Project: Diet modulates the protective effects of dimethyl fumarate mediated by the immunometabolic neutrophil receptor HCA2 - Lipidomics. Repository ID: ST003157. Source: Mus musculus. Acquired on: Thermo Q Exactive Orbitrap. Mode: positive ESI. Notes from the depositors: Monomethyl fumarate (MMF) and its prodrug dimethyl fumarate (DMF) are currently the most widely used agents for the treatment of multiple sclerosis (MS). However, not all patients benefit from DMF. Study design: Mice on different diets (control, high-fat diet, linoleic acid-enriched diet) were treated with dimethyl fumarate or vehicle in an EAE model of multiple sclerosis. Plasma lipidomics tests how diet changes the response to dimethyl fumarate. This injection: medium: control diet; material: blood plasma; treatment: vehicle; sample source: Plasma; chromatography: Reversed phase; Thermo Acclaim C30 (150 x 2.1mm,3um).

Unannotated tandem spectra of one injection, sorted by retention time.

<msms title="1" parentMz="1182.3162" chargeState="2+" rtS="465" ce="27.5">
<mass>645.4873 595.4717 778.5379 719.4648 596.4738 646.4896 720.4662 779.5361 828.5574 769.4818 573.4910 770.4841 829.5456 574.4933 624.5112 978.3080 650.3073 597.4849 688.8795 705.7944 430.1534 569.2032</mass>
<int>100 97 76 60 56 47 43 42 40 35 25 17 16 15 13 13 12 12 11 11 9 9</int>
</msms>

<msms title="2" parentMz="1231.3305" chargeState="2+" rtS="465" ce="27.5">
<mass>645.4875 828.5519 769.4761 646.4916 770.4798 829.5627 828.4014 778.5447 1236.9917 985.7842 1236.6965 1501.6606 726.8739 438.4147 623.5086 483.7427 532.3504 200.8118</mass>
<int>100 43 35 23 16 14 6 5 4 4 4 4 4 4 4 3 3 3</int>
</msms>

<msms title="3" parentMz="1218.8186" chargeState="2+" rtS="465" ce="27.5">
<mass>645.4889 619.4719 828.5568 769.4855 646.4919 743.4630 829.5588 802.5455 620.4781 734.6857 945.8206 1259.6945 623.5082 770.4872 595.4689 771.1426 310.9701 172.3498</mass>
<int>100 47 38 38 28 17 17 16 14 11 10 10 10 10 9 9 8 5</int>
</msms>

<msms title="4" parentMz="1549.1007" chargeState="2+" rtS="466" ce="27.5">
<mass>645.4861 778.5394 595.4730 2590.6797 1525.3890 430.6756 579.1993 650.6630 216.1656 244.4720</mass>
<int>100 81 79 64 62 56 47 46 39 36</int>
</msms>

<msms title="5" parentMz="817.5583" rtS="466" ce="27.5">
<mass>184.0740 91.9511 467.0985 308.9040 675.5844 145.8734 292.0630 192.8224 140.9773 70.9199</mass>
<int>100 49 12 11 11 11 10 10 9 9</int>
</msms>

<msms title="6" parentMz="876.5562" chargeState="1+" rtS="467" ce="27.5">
<mass>91.9492 91.9551 426.7950 813.2116 85.0599 314.1972 90.8922</mass>
<int>100 87 59 56 53 48 43</int>
</msms>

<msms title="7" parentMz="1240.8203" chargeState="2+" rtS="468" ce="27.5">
<mass>778.5402 769.4773 828.5536 595.4753 770.4789 646.4962 645.4885 1337.7860 1125.9263 360.5928 219.5931 262.8833 379.1729 180.6936</mass>
<int>100 92 91 69 68 64 59 53 48 44 38 36 36 26</int>
</msms>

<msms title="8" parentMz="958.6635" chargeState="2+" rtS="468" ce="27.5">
<mass>309.2794 133.0858 1446.2833 695.9451 377.3750 606.6824 852.0134 213.4808 400.5872 331.2431 374.5031 282.5769 173.0706 139.4060 165.2676 152.5043</mass>
<int>100 10 8 7 7 7 7 6 5 5 5 5 4 4 4 3</int>
</msms>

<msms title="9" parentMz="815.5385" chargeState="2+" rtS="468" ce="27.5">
<mass>632.4752 184.0738 146.9815 756.4674 610.4755 507.7543 720.1968 502.6062 325.6495 318.5595 243.7200 239.9916 154.3479 124.8612 115.4291</mass>
<int>100 88 31 28 19 17 16 15 11 11 10 10 9 7 7</int>
</msms>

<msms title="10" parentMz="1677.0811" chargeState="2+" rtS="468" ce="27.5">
<mass>645.4858 619.4715 2761.5037 828.5601 1807.0558 1902.8483 802.5371 595.4699 769.4887 955.7292 707.4427 699.9445 541.5428</mass>
<int>100 69 49 48 47 46 44 43 43 37 36 36 34</int>
</msms>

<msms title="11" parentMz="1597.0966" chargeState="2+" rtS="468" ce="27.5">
<mass>778.5385 595.4758 645.4918 973.2786 597.4931 657.4885 2192.9084 719.4619 547.5656 512.8515 317.2688</mass>
<int>100 84 81 69 68 66 66 59 57 56 46</int>
</msms>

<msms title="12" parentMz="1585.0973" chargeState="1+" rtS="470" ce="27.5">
<mass>146.9822 645.4890 595.4665 646.4927 184.0736 619.4745 596.4792 778.5426 620.4755 198.0888 779.5451 720.4728 719.4698 1535.2804 798.3540 573.4901 227.8558 180.0254 189.8221 138.3053</mass>
<int>100 86 78 76 50 39 35 33 29 22 21 20 19 19 18 17 13 10 10 9</int>
</msms>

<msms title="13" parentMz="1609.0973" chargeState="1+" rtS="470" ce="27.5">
<mass>645.4877 619.4705 146.9817 646.4944 620.4785 769.4853 743.4590 802.5444 1544.9811 770.4822 861.2407 890.0878 1098.0430 476.6503 209.6816 296.7769 341.5304 260.0555 146.9921 382.2376 161.9035 143.5538</mass>
<int>100 89 79 76 69 29 27 23 22 22 21 21 20 20 20 19 18 16 16 16 12 11</int>
</msms>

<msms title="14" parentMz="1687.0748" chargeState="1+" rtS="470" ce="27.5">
<mass>645.4894 646.4900 146.9823 184.0735 769.4833 828.5667 830.8234 1068.2916 505.2357 451.9836 498.5872 292.7402 420.6447 322.3973 364.5238 215.5304 265.1634</mass>
<int>100 72 57 36 26 16 13 12 11 11 10 10 10 9 9 9 8</int>
</msms>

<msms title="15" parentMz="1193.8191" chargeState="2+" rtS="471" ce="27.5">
<mass>645.4897 595.4702 619.4705 743.4694 620.4727 769.4854 744.4763 828.5550 621.4893 778.5320 829.5621 803.5510 455.1975 462.9258 352.3042 256.0974 284.5597 199.4060 167.4480</mass>
<int>100 100 92 73 70 68 67 56 52 50 46 45 43 39 32 32 31 28 27</int>
</msms>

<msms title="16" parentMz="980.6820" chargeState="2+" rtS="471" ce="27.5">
<mass>309.2790 1347.8745 276.8605 226.2588 143.1932</mass>
<int>100 14 10 9 7</int>
</msms>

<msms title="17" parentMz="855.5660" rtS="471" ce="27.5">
<mass>184.0741 146.9824 91.9532 672.5005 683.1821 91.9486 185.0791 243.1832 94.9099 258.7639</mass>
<int>100 26 21 19 14 13 12 11 11 11</int>
</msms>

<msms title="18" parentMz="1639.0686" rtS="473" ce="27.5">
<mass>184.0738 146.9819 621.4894 596.4733 894.9075 597.4771 778.5457 414.7671 537.1428 134.0428 145.3558 129.8491 147.5237</mass>
<int>100 9 7 7 5 5 5 4 4 3 2 2 2</int>
</msms>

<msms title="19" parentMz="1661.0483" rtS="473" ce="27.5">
<mass>619.4716 146.9817 621.4869 596.4774 743.4633 184.0739 1369.6530 595.4792 745.4714 1167.7332 571.9235 1128.0831 450.7895 302.8362 153.1144 175.3110 120.5135 146.9920 114.3567 117.7542 119.7136</mass>
<int>100 49 35 30 29 27 21 20 20 18 18 18 16 14 12 12 10 9 9 9 8</int>
</msms>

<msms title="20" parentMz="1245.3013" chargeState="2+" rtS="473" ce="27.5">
<mass>621.4880 804.5543 745.4811 622.4926 746.4861 805.5561 599.5084 1593.2563 1461.4707 2347.6733 860.7561 317.6329 370.9058 176.5692 248.3762 279.4968 201.3443</mass>
<int>100 71 57 36 34 27 25 24 23 23 20 16 15 15 15 14 13</int>
</msms>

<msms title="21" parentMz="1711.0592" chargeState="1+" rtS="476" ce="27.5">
<mass>621.4861 146.9818 804.5544 745.4857 599.5129 1376.4016 601.4102 476.8649 451.3921 180.5189 127.7864 140.2497 119.4000</mass>
<int>100 57 40 36 23 23 19 19 18 16 11 11 10</int>
</msms>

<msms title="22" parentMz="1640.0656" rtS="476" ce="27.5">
<mass>184.0741 621.4893 146.9821 596.9097 458.9286 185.0771 469.7791 384.3725 281.3920 281.4250 204.4952 124.9998 178.1088 136.6072</mass>
<int>100 19 10 8 7 7 6 6 6 5 5 5 4 4</int>
</msms>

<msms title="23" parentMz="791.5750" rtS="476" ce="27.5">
<mass>184.0739 608.4756 146.9826 91.9501 86.0967 185.0776 253.7891 535.6112 327.7034 291.3141 108.9987 510.8474 85.9811 135.8484</mass>
<int>100 25 20 13 11 10 5 4 4 4 4 3 3 3</int>
</msms>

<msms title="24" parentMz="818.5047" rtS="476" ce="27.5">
<mass>184.0741 86.0968 91.9516</mass>
<int>100 5 2</int>
</msms>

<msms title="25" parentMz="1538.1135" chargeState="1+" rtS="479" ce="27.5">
<mass>184.0739 185.0775 125.0002 198.0893 782.5654</mass>
<int>100 6 4 2 1</int>
</msms>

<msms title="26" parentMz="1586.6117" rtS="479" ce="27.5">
<mass>621.4873 146.9822 745.4801 804.5541 599.5057 622.4913 184.0739 746.4830 198.0896 805.5581 465.2376 600.5071 502.3298 619.4714 623.4935 263.2370</mass>
<int>100 43 38 33 20 13 8 5 5 5 4 3 2 1 1 1</int>
</msms>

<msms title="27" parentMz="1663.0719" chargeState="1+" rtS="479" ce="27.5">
<mass>621.4855 146.9824 745.4823 184.0739 804.5611 599.5076 622.4894 595.4703 1630.4620 770.6204 350.5612 215.6259 293.4887 137.9893 156.2301 123.2884 162.1170 121.1039</mass>
<int>100 52 43 31 31 20 14 12 10 8 6 6 5 4 4 4 4 3</int>
</msms>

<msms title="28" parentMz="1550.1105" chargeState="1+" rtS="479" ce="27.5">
<mass>184.0740 1536.9598 124.9997 768.5564 621.4844 198.0892 400.5416 367.7534 210.3724 217.2310 225.6731 114.1571</mass>
<int>100 3 2 2 2 2 2 2 2 2 1 1</int>
</msms>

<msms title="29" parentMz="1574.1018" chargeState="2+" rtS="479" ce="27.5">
<mass>621.4868 804.5550 745.4818 622.4911 805.5536 595.4729 746.4855 778.5403 719.4680 608.4775 600.5071 779.5515 596.4789 1473.5415 599.5069 607.4688 471.4957 574.4857 324.1055</mass>
<int>100 70 59 52 43 35 32 22 18 17 12 12 12 10 10 9 8 8 7</int>
</msms>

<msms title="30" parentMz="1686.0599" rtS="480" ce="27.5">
<mass>621.4884 146.9823 745.4833 804.5598 622.4948 595.4709 599.5094 805.5699 746.4783 636.3726 296.2908 342.6696 297.6436 151.1926 149.9984 135.8647 127.2861 122.1726</mass>
<int>100 71 66 50 42 24 24 24 22 19 15 14 13 12 10 9 9 8</int>
</msms>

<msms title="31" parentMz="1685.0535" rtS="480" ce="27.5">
<mass>621.4852 146.9818 804.5549 745.4857 622.4924 599.5074 1361.7178 1382.0221 774.5554 858.6062 746.4829 494.4167 291.9171 160.7244 155.1594 167.6961 133.8888 116.2450</mass>
<int>100 75 48 34 30 26 25 23 22 19 19 18 15 14 11 11 10 9</int>
</msms>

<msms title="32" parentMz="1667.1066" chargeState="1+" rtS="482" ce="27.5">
<mass>184.0740 621.4888 185.0765 125.0002 927.2513 782.5869 927.0259 301.2440 146.9812 606.8457 341.7534 260.4339 170.6541 118.6214</mass>
<int>100 5 5 4 3 3 3 3 2 2 2 2 2 1</int>
</msms>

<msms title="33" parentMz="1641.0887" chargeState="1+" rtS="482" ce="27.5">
<mass>184.0740 621.4888 622.4890 146.9822 745.4842 623.4962 746.4958 1096.2827 453.4554 540.8835 300.2841 309.5227 301.6587 176.0146 124.9992 166.9510 171.9786 133.3261 118.0991</mass>
<int>100 23 18 18 11 8 7 6 5 4 4 3 3 3 3 3 2 2 2</int>
</msms>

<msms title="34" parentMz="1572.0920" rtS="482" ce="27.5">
<mass>607.4739 621.4858 146.9819 745.4730 184.0737 790.5413 731.4701 604.7448 656.3824 483.5100 312.6300 204.7199 229.9419 156.2999 216.5112 164.9357 115.6185 150.1345 122.7574</mass>
<int>100 90 52 37 36 26 26 21 20 17 16 14 13 12 12 11 11 10 8</int>
</msms>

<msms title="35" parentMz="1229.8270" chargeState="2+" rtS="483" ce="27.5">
<mass>621.4854 804.5591 745.4816 805.5621 622.4916 599.5040 1600.8717 281.1635 193.3151 315.4430</mass>
<int>100 69 60 34 29 18 12 8 8 8</int>
</msms>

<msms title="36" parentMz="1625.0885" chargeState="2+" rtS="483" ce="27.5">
<mass>621.4866 804.5560 745.4847 805.5622 746.4870 622.4957 623.4962 1215.0703 565.0872 636.7688 398.9268 327.3236 319.3585 252.3829</mass>
<int>100 78 67 48 42 42 36 29 27 22 20 19 18 17</int>
</msms>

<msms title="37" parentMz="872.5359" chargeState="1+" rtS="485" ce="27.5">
<mass>621.4874 146.9823 86.0967 745.4809 804.5536 599.5052 69.0539 465.2386 91.9525 81.0702 263.2380 95.0858 677.8293 67.0548 188.0091 71.0733 745.3491 309.2806 164.9923 290.3207 266.1523 282.8519</mass>
<int>100 97 38 37 24 21 5 5 4 3 2 2 2 2 2 2 2 2 1 1 1 1</int>
</msms>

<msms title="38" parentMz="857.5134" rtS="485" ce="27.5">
<mass>184.0740 283.0198 575.5065 185.0779 86.0967 265.0097 95.0860 203.0543 597.4857 91.9532 81.0703 857.5035 109.1020 125.0002 69.0704 123.1174 85.1018 282.9923 83.0860 415.2274 447.3174 71.0862</mass>
<int>100 97 14 9 7 4 4 4 4 3 3 2 2 2 2 2 2 2 2 1 1 1</int>
</msms>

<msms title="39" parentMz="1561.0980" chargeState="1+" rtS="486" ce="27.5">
<mass>146.9822 621.4858 595.4704 596.4749 622.4899 745.4826 804.5582 719.4705 746.4872 720.4692 779.5461 778.5425 805.5568 599.5017 184.0742 600.5109 198.0891 779.0847 718.5779 689.2302 389.1126 328.9301</mass>
<int>100 81 71 37 35 32 32 30 24 23 21 20 18 16 16 15 14 13 13 12 11 11</int>
</msms>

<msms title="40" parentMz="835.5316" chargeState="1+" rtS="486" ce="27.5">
<mass>184.0740 185.0780 186.0787 575.5052 91.9487 91.9548 86.0966 313.2743 192.8349 81.0704 443.1542 95.0858 387.7263</mass>
<int>100 32 22 13 8 7 7 7 3 3 3 3 3</int>
</msms>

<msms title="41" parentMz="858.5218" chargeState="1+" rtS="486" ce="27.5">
<mass>283.0200 184.0739 91.9497 576.5112 284.0234 185.0774 607.4703 86.0967 146.9827 91.9558 731.4643 81.0703 335.7828 748.9617 297.1593 567.4447 200.0286 95.0858 141.9988 265.0107 150.8882 86.0031</mass>
<int>100 70 21 15 14 13 12 8 6 6 5 4 3 3 3 3 3 3 3 3 3 3</int>
</msms>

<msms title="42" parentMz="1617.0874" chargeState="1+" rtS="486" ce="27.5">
<mass>184.0740 1443.7875 1520.5907 1448.5750 676.7930 336.2713 146.9819 230.1987 158.7820 245.2488 191.5410 182.3788 168.4633 151.4468 132.6350</mass>
<int>100 5 4 4 4 3 3 3 2 2 2 2 2 2 2</int>
</msms>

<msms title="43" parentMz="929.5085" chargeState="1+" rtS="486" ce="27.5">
<mass>286.9914 91.9514 929.5200 305.0001 309.2818 920.4038 118.0441 882.9723 229.1975 69.9608</mass>
<int>100 48 23 7 6 6 6 6 5 4</int>
</msms>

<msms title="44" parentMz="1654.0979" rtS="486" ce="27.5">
<mass>621.4893 146.9816 804.5574 745.4724 805.5560 184.0732 1027.2415 317.1237 305.6437 332.5158 204.2210 271.5505 178.6561 238.1954 200.1246 174.1208 131.6368</mass>
<int>100 75 53 40 31 31 25 20 20 19 18 17 16 15 15 15 12</int>
</msms>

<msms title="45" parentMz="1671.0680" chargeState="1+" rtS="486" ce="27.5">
<mass>575.5048 1117.1702 1439.6284 146.9819 600.4784 1080.0110 401.8188 934.2642 184.0742 841.5580 630.2073 452.3833 402.2675 313.9272 257.6966 245.4415</mass>
<int>100 79 72 72 66 65 63 63 63 63 61 56 50 50 49 48</int>
</msms>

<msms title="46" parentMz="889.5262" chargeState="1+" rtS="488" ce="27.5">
<mass>146.9819 621.4855 91.9529 804.5502 86.0967 599.5056 462.2828 378.8787</mass>
<int>100 96 72 51 38 26 21 18</int>
</msms>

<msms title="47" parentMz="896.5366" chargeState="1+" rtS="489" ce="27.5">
<mass>645.4869 91.9507 146.9820 769.4775 86.0972 623.5043 828.5508 756.8676 610.3962 287.1084 64.9521</mass>
<int>100 54 43 39 30 17 14 10 9 9 7</int>
</msms>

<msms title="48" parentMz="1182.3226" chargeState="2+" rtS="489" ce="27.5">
<mass>621.4871 595.4730 745.4822 804.5597 719.4645 805.5494 599.5128 308.9041 313.0719 235.5667 183.8629 181.3453</mass>
<int>100 72 67 56 33 26 25 23 21 18 17 15</int>
</msms>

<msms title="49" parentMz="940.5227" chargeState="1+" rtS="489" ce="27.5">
<mass>621.4885 146.9823 91.9511 745.4789 86.0967 599.5067 804.5515 514.5908 478.1300 101.9119 91.9560</mass>
<int>100 100 63 37 36 25 21 18 16 16 13</int>
</msms>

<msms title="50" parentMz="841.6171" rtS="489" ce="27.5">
<mass>184.0740 91.9534 658.4920 673.3755 449.5015 154.8704 381.1711 231.1875</mass>
<int>100 67 34 33 29 24 23 23</int>
</msms>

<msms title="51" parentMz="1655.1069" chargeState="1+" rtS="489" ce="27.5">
<mass>184.0736 621.4886 804.5542 1516.7891 224.3190 244.7515 197.1707 231.0115 124.8782 129.3403 146.9817 116.1238</mass>
<int>100 70 62 43 30 27 25 25 22 21 21 16</int>
</msms>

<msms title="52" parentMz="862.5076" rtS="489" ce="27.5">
<mass>146.9825 621.4836 91.9542 91.9483 86.0966 383.9883 148.0661 552.5977 615.8254 743.7787</mass>
<int>100 94 71 65 58 33 28 28 28 28</int>
</msms>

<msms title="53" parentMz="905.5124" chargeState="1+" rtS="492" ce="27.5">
<mass>286.9911 905.5153 91.9540 722.5168 305.0026 91.9477 494.6700 146.9826 184.1888 325.2151</mass>
<int>100 20 10 6 6 6 5 4 3 3</int>
</msms>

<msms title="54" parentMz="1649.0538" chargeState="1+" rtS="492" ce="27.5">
<mass>621.4914 146.9818 622.4874 583.4764 745.4869 592.8069 424.7158 651.2313 413.4049 361.3575 236.2653 157.5884 182.8321 120.9271</mass>
<int>100 90 81 54 52 42 36 35 30 28 26 26 24 18</int>
</msms>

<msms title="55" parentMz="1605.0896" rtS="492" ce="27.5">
<mass>184.0742 876.3867 445.4976 185.0770 146.9822 289.1066 332.6624 370.4860 498.7886 262.6823 217.6912 147.9119 130.2565 149.2524 159.9075 168.5523 163.5116 129.8654 117.6595</mass>
<int>100 8 7 6 6 6 6 6 5 5 5 5 4 4 4 4 4 4 3</int>
</msms>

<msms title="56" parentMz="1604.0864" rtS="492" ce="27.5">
<mass>184.0742 1310.9712 891.3787 146.9821 943.1606 124.9996 315.1199 272.4958 121.4661</mass>
<int>100 12 10 9 9 8 7 7 4</int>
</msms>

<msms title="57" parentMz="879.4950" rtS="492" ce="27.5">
<mass>286.9913 91.9540 91.9477 879.4896 696.5048 477.3224 97.8853 305.0021</mass>
<int>100 35 17 17 8 7 6 6</int>
</msms>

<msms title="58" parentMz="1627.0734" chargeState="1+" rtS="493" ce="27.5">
<mass>146.9816 621.4914 622.4969 184.0738 745.4846 583.4768 268.8309 760.7794 1068.7211 815.2375 229.0665 313.1395 236.4972 247.4836 167.1744 167.1581 133.5824 133.0883 126.6244</mass>
<int>100 92 66 61 59 52 37 35 34 34 25 25 24 24 20 20 18 16 16</int>
</msms>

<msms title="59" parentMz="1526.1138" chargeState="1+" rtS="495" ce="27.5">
<mass>184.0739 568.4034 1304.6039 124.9999 358.9856 196.4982 212.0305 157.6489 469.2320 387.0182 125.5101 115.7237 125.2963</mass>
<int>100 8 7 7 7 7 7 6 6 6 6 5 5</int>
</msms>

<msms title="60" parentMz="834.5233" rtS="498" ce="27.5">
<mass>184.0740 185.0776 146.9822 583.4727 86.0967 186.0783 707.4639 561.4856 766.5354 91.9519 313.2715 125.0000 104.1071 81.0704</mass>
<int>100 19 15 13 8 8 5 4 3 3 2 2 1 1</int>
</msms>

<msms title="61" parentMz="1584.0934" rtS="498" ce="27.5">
<mass>645.4871 595.4724 146.9822 769.4790 719.4639 778.5389 828.5511 646.4931 573.4899 506.9204 1184.7662 621.4013 699.7930 610.5701 184.0741 130.3536 127.2637 117.0098 119.9004</mass>
<int>100 79 40 32 27 27 22 10 8 7 7 7 7 7 7 4 4 3 3</int>
</msms>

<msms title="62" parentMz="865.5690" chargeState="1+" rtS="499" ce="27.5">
<mass>184.0736 91.9520 246.9431 437.7929 444.4576 435.3210 419.7935 62.0106</mass>
<int>100 74 25 22 21 19 19 16</int>
</msms>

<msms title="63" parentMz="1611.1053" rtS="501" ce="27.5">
<mass>184.0739 645.4874 646.4922 146.9817 769.4832 621.4921 806.5732 124.9998 595.4715 198.0885 770.4785 622.4998 828.5612 858.1320 390.3435 612.0867 312.7984 298.4638 161.3425</mass>
<int>100 12 6 6 5 5 5 3 2 2 2 2 2 2 2 2 2 1 1</int>
</msms>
